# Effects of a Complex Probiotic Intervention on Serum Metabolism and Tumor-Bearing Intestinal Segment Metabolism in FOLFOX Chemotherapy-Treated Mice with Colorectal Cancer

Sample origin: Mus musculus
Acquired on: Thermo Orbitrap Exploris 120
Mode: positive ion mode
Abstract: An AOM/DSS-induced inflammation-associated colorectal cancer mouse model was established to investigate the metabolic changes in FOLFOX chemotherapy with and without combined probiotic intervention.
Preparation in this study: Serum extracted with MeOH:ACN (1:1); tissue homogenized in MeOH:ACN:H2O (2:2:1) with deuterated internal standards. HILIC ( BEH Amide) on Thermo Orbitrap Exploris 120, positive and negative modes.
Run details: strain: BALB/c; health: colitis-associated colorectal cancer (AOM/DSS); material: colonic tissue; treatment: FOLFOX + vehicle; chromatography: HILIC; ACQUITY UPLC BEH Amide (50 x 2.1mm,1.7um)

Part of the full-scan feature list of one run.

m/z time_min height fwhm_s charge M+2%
117.048 2.57 3.4e5 3 - -
216.054 2.58 1.3e6 3 - -
200.077 2.58 1.0e6 3 - -
165.098 2.58 7.0e5 3 - -
261.192 2.58 4.2e5 3 - -
338.149 2.58 4.1e5 3 - -
130.086 2.58 3.9e5 3 - -
344.189 2.59 2.5e5 3 - -
533.289 2.60 9.2e5 3 1 -
222.183 2.60 8.1e5 3 - -
258.093 2.62 2.5e5 11 - -
296.218 2.62 2.4e5 4 - -
394.115 2.63 1.1e6 3 - -
342.170 2.63 7.5e5 3 - -
132.095 2.63 5.7e5 4 - -
132.107 2.63 5.3e5 4 - -
326.193 2.63 5.2e5 3 - -
132.108 2.63 5.2e5 3 - -
162.076 2.63 3.6e5 2 - -
378.137 2.63 3.3e5 3 - -
490.187 2.63 2.4e5 3 - -
243.183 2.64 1.5e6 5 - -
104.099 2.64 1.2e6 6 - -
205.044 2.64 9.3e5 5 - -
456.332 2.64 7.5e5 3 - -
221.018 2.64 5.8e5 7 - -
232.103 2.64 3.7e5 5 - -
446.261 2.64 3.5e5 3 - -
307.122 2.64 3.5e5 5 - -
256.121 2.64 2.3e5 4 - -
104.119 2.65 1.2e6 3 - -
555.310 2.67 2.0e6 3 1 -
236.074 2.67 7.5e5 6 - -
277.101 2.67 2.6e5 7 - -
345.213 2.67 2.4e5 4 - -
148.114 2.68 1.2e6 14 - -
158.012 2.68 1.1e6 10 - -
158.067 2.68 4.3e5 7 - -
454.316 2.68 3.5e5 3 - -
329.128 2.68 3.2e5 3 - -
147.117 2.68 3.1e5 13 - -
206.078 2.68 2.5e5 11 - -
509.289 2.69 2.6e6 3 - -
553.294 2.69 1.5e6 3 1 -
247.111 2.69 5.0e5 4 - -
72.081 2.69 4.5e5 4 - -
506.278 2.69 4.1e5 3 - -
104.118 2.69 3.3e5 5 - -
260.197 2.69 2.7e5 5 - -
179.005 2.69 2.6e5 2 - -
399.272 2.69 2.4e5 5 - -
260.053 2.70 3.2e5 7 - -
239.103 2.71 1.7e6 3 - -
529.294 2.71 8.8e5 3 - -
648.368 2.71 8.8e5 3 - -
151.057 2.71 4.9e5 3 - -
244.079 2.71 3.1e5 7 - -
279.134 2.71 2.8e5 5 - -
452.173 2.71 2.7e5 3 - -
199.101 2.71 2.6e5 7 - -
257.005 2.71 2.4e5 5 - -
591.346 2.71 2.3e5 3 - -
232.049 2.72 2.4e6 4 1 18
89.035 2.72 2.1e6 7 - -
570.321 2.72 1.9e6 2 - -
337.056 2.72 1.4e6 3 - -
321.079 2.72 1.2e6 3 1 -
248.026 2.72 9.8e5 4 - -
470.130 2.72 9.7e5 3 - -
229.032 2.72 9.4e5 3 - -
117.048 2.72 7.1e5 8 - -
194.022 2.72 6.9e5 3 - -
102.055 2.72 6.5e5 4 - -
359.037 2.72 6.3e5 3 - -
343.061 2.72 6.0e5 3 - -
134.035 2.72 5.7e5 3 - -
135.027 2.72 4.6e5 4 - -
112.050 2.72 4.1e5 9 - -
270.058 2.72 4.0e5 4 - -
107.967 2.72 3.7e5 8 - -
209.996 2.72 3.4e5 3 - -
235.023 2.72 3.3e5 4 - -
85.028 2.72 3.3e5 3 - -
176.139 2.72 3.1e5 5 - -
213.054 2.72 3.1e5 4 - -
307.044 2.72 2.9e5 7 - -
272.983 2.72 2.8e5 3 - -
314.009 2.72 2.6e5 4 - -
285.982 2.72 2.6e5 4 - -
196.023 2.72 2.4e5 5 - -
111.016 2.72 2.3e5 5 - -
180.049 2.72 2.3e5 6 - -
142.035 2.73 1.5e6 10 1 -
219.136 2.73 1.4e6 3 - -
254.031 2.73 1.1e6 5 1 14
240.120 2.73 9.1e5 3 - -
345.250 2.73 8.5e5 4 - -
247.176 2.73 8.3e5 5 - -
362.086 2.73 8.2e5 3 - -
138.055 2.73 6.0e5 3 - -
